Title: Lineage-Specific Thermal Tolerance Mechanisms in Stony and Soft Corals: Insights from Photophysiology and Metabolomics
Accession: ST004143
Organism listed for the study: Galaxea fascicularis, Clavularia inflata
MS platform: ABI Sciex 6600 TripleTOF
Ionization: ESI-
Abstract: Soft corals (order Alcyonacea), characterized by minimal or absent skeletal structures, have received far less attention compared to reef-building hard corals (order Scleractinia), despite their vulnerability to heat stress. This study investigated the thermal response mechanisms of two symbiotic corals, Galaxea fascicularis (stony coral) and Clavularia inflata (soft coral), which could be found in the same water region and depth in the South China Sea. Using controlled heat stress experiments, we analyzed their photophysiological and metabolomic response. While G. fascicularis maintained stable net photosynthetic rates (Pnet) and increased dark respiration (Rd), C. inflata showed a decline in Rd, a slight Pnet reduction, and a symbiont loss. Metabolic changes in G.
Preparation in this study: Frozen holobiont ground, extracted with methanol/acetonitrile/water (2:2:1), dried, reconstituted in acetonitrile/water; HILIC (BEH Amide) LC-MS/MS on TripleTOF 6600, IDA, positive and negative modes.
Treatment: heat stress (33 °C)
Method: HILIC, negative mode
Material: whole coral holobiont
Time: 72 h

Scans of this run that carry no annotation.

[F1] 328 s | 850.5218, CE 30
- strong, > 50 %: 630.7465,652.5821,654.7527,788.5153,806.5464
- medium, 10–50 %: 59.0188,586.7478,610.7260,684.7335

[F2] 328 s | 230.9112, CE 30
- strong, > 50 %: 59.0159

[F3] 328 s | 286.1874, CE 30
- strong, > 50 %: 59.0140,200.1733,200.1842

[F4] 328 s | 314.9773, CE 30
- strong, > 50 %: 59.0153,217.0013
- medium, 10–50 %: 119.0021,119.0212,156.9837,173.0137,217.0145

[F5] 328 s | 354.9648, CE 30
- strong, > 50 %: 59.0143
- medium, 10–50 %: 114.9793,156.9894,158.9588,159.0131
- weak, ≤ 10 %: 141.0041

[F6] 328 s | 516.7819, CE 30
- strong, > 50 %: 320.8302
- weak, ≤ 10 %: 220.8834,392.7849

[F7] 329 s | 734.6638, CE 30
- strong, > 50 %: 512.6733,512.6954,530.6944,530.7184,610.6527,628.7023
- medium, 10–50 %: 432.7414

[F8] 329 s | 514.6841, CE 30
- strong, > 50 %: 236.8620,376.7688
- medium, 10–50 %: 220.8920,238.8595,256.9368,320.8281,374.7821,376.7821,408.7832,514.6838

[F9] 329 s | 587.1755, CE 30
- strong, > 50 %: 89.0262,129.0194,131.0359,236.8562,393.1076
- medium, 10–50 %: 149.0421,323.0999,334.8409,455.1441,543.2925

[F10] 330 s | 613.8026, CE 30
- strong, > 50 %: 569.7758
- medium, 10–50 %: 225.2536,226.1704,226.9984,227.2273,513.6697,570.2939,591.8030
- weak, ≤ 10 %: 226.0628,591.7802

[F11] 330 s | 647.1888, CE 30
- strong, > 50 %: 587.1790

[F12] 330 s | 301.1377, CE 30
- strong, > 50 %: 59.0147,98.9488,157.0345,159.0356,238.8576
- medium, 10–50 %: 100.9442,182.9180,203.0237
- weak, ≤ 10 %: 74.9921
